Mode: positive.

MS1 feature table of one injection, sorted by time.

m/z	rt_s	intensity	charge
1077.507	695	4.1e1	-
1059.631	695	2.7e1	-
229.142	695	2.2e1	-
545.784	695	4.6e1	-
355.278	695	4.2e1	-
544.782	695	3.8e1	-
561.263	695	3.3e1	-
610.239	695	2.2e1	-
287.121	695	2.0e1	-
580.288	696	6.6e1	-
601.262	696	4.4e1	-
431.190	697	4.7e1	-
405.261	697	3.2e1	-
1149.525	697	2.9e1	-
1147.493	697	2.2e1	-
515.323	697	7.0e1	-
569.238	697	5.8e1	-
571.241	697	5.7e1	1
553.281	697	4.5e1	-
801.429	697	2.9e1	-
407.187	697	2.1e1	-
243.209	698	5.9e1	-
471.222	698	5.8e1	-
635.201	698	5.7e1	-
800.433	698	4.8e1	2
583.412	698	2.1e1	-
568.234	699	7.9e1	-
511.251	699	7.3e1	1
633.200	699	3.9e1	-
269.174	699	2.1e1	-
561.275	699	3.0e1	-
286.124	699	2.7e1	-
141.963	701	3.1e1	-
140.992	701	1.9e1	-
521.354	701	2.5e1	-
139.992	702	3.0e1	-
651.217	702	2.9e1	-
619.286	705	7.4e1	-
128.955	705	2.5e1	-
366.375	705	1.9e1	-
